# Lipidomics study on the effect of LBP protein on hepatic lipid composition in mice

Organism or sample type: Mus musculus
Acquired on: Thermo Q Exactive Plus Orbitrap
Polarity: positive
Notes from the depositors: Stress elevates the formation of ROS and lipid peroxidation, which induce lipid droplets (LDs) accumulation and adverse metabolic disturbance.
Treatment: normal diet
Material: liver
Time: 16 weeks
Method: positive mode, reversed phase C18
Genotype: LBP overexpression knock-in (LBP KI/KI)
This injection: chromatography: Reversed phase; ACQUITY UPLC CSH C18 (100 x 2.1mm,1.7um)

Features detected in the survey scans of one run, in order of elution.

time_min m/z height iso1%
17.08 882.8415 2.0e6 -
17.10 1636.4640 9.4e6 106
17.10 579.5369 4.5e6 46
17.10 761.7415 2.8e6 40
17.10 301.5460 2.6e6 -
17.12 955.8544 1.9e6 -
17.21 838.7892 1.6e8 58
17.21 864.8046 5.3e7 63
17.21 890.8202 1.4e7 67
17.21 869.7600 8.9e6 58
17.21 565.5212 4.2e6 45
17.21 916.8359 3.8e6 67
17.21 859.7189 2.9e6 52
17.21 1665.5017 2.7e6 63
17.21 895.7762 2.7e6 57
17.23 843.7442 2.6e7 58
17.23 834.7947 2.3e6 -
17.23 860.8099 2.2e6 54
17.31 904.8358 8.9e7 75
17.31 883.7752 3.2e7 62
17.31 948.8994 2.3e7 69
17.31 930.8520 2.1e7 71
17.31 962.9150 2.0e7 60
17.31 1718.5455 7.7e6 129
17.31 934.8836 4.9e6 60
17.31 956.8647 4.2e6 71
17.33 878.8201 1.4e9 62
17.33 922.8832 4.8e7 63
17.33 1713.5910 3.5e7 106
17.33 605.5532 1.7e7 43
17.33 577.5217 1.4e7 43
17.33 219.7014 1.4e7 22
17.33 219.7082 9.8e6 20
17.33 219.9521 9.0e6 -
17.33 219.9589 5.9e6 -
17.35 852.8050 3.7e9 59
17.35 579.5370 1.2e8 44
17.35 1687.5748 1.0e8 115
17.35 551.5055 6.5e7 35
17.35 936.8986 4.4e7 63
17.35 213.1976 3.8e7 17
17.35 213.2042 2.8e7 16
17.35 213.4483 2.2e7 -
17.35 213.4549 1.6e7 -
17.35 301.5446 8.1e6 -
17.35 852.3592 3.5e6 -
17.35 861.7906 2.4e6 -
17.39 857.7598 3.7e7 61
17.39 1692.5279 1.1e7 132
17.39 873.7345 5.1e6 59
17.41 877.8071 2.9e6 -
17.45 892.8359 3.1e7 67
17.45 897.7914 3.9e6 70
17.45 920.8654 2.8e6 -
17.45 1706.5447 2.3e6 110
17.45 918.8514 2.3e6 82
17.47 866.8205 2.1e8 61
17.47 871.7754 2.6e7 61
17.47 894.8495 2.0e7 56
17.47 593.5533 3.4e6 -
17.47 862.8262 3.1e6 65
17.47 1721.5647 3.1e6 61
17.47 565.5215 2.9e6 36
17.47 887.7500 2.8e6 55
17.47 888.8411 2.4e6 69
17.47 216.7014 2.1e6 -
17.49 829.7288 2.5e6 59
17.54 932.8676 1.6e7 72
17.54 911.8064 1.0e7 63
17.54 958.8822 5.2e6 -
17.55 906.8513 3.2e8 70
17.55 885.7910 3.7e7 61
17.55 1748.5894 1.2e7 114
17.55 1769.6547 9.3e6 109
17.55 990.9479 5.9e6 55
17.55 976.9313 5.7e6 68
17.55 605.5532 5.5e6 43
17.55 901.7659 4.1e6 57
17.55 226.7093 3.4e6 -
17.58 880.8364 3.5e9 62
17.58 579.5370 1.1e8 43
17.58 1743.6378 7.8e7 120
17.58 607.5689 6.1e7 42
17.58 950.9150 6.1e7 68
17.58 964.9305 5.3e7 68
17.58 220.2054 3.8e7 19
17.58 220.2123 2.6e7 19
17.58 220.4560 2.3e7 -
17.58 220.4630 1.5e7 -
17.58 936.8979 1.4e7 60
17.58 921.8635 4.8e6 -
17.58 881.3164 4.6e6 -
17.58 301.5471 4.6e6 -
17.58 341.3061 2.5e6 -
17.60 984.8913 2.4e6 -
17.68 894.8513 6.5e7 63
17.68 920.8676 3.4e6 -
17.70 899.8064 1.1e7 62
17.72 857.7597 6.8e6 62
17.72 883.7757 2.8e6 56
17.77 934.8827 1.5e7 84
17.77 960.8990 3.2e6 70
17.79 908.8673 8.6e8 64
17.79 607.5685 3.3e7 46
17.79 936.8974 3.3e7 66
17.79 913.8219 3.2e7 65
17.79 992.9622 1.8e7 73
17.79 978.9461 1.7e7 73
17.79 227.2130 8.9e6 20
17.79 227.2202 6.1e6 -
17.79 227.4636 5.6e6 -
17.79 929.7956 4.1e6 58
17.79 227.4709 3.9e6 -
17.79 949.8944 1.8e6 -
17.83 279.1602 1.8e6 -
17.88 922.8835 7.3e6 63
17.97 936.8991 1.4e7 65
17.97 962.9152 2.9e6 70
17.97 941.8548 2.7e6 66
18.01 858.7636 5.1e6 29
18.06 1071.9132 2.5e6 80
18.08 1066.9579 6.0e6 76
18.12 885.7907 6.2e6 -
18.14 964.9302 5.1e6 62
18.23 1263.1923 2.3e6 105
18.30 992.9627 1.9e6 70
18.39 1066.9581 5.7e6 85
18.39 1332.2587 2.1e6 -
18.39 1151.0520 1.8e6 82
19.13 801.6977 4.9e6 55
19.13 853.7315 3.4e6 61
19.13 827.7134 2.3e6 58
19.15 796.7424 2.8e7 56
19.15 848.7740 1.5e7 60
19.15 822.7585 1.1e7 62
19.15 874.7893 2.3e6 65
19.17 876.8044 4.0e7 68
19.17 829.7282 2.2e7 59
19.17 855.7441 1.3e7 62
19.17 934.8833 6.6e6 64
19.17 920.8680 5.8e6 69
19.17 810.7582 3.6e6 -
19.17 1636.4660 3.4e6 109
19.17 881.7631 2.7e6 73
19.17 845.7033 2.5e6 56
19.20 824.7735 4.9e8 57
19.20 850.7890 2.0e8 61
19.20 551.5055 2.5e7 41
19.20 894.8519 1.6e7 58
19.20 206.1899 4.5e6 -
19.20 206.1961 3.7e6 -
19.20 1664.4948 2.8e6 88
19.20 206.4406 2.6e6 -
19.22 838.7892 1.9e7 63
19.22 904.8358 6.8e6 91
19.22 1713.5893 6.8e6 109
19.22 948.8991 6.7e6 63
19.22 864.8042 6.1e6 73
19.22 1659.5394 5.3e6 128
19.22 577.5213 5.2e6 45
19.22 219.7082 2.4e6 -
19.24 852.8045 9.6e8 60
19.24 878.8200 3.3e8 62
19.24 579.5370 3.3e7 43
19.24 857.7595 2.5e7 58
19.24 922.8832 2.0e7 67
19.24 936.8987 1.8e7 68
19.24 1687.5737 1.2e7 103
19.24 213.1975 1.1e7 -
19.24 883.7754 1.0e7 61
19.24 213.4484 6.7e6 -
19.24 213.2041 6.0e6 -
19.24 962.9147 5.7e6 72
19.24 1692.5255 5.6e6 106
19.24 605.5531 3.5e6 43
19.24 219.7014 3.4e6 -
19.24 213.4549 3.4e6 -
19.24 1718.5412 3.4e6 121
19.24 301.5468 2.9e6 -
19.24 873.7347 2.8e6 47
19.24 219.9522 2.2e6 -
19.24 228.1060 2.2e6 -
19.26 866.8205 2.5e7 60
19.26 892.8365 4.4e6 78
19.26 301.5426 1.7e6 -
19.28 880.8353 6.9e8 61
19.28 906.8513 5.5e7 72
19.28 964.9301 1.6e7 68
19.28 950.9149 1.5e7 72
19.28 607.5689 1.2e7 42
19.28 1743.6359 7.8e6 109
19.28 220.2052 7.7e6 19
19.28 220.4560 4.5e6 -
19.28 220.2121 4.4e6 -
19.28 220.4630 2.5e6 -
19.28 911.8084 1.8e6 -
19.30 885.7908 2.3e7 57
19.30 1748.5903 4.5e6 128
19.30 901.7658 2.7e6 56
19.34 908.8664 7.8e7 64
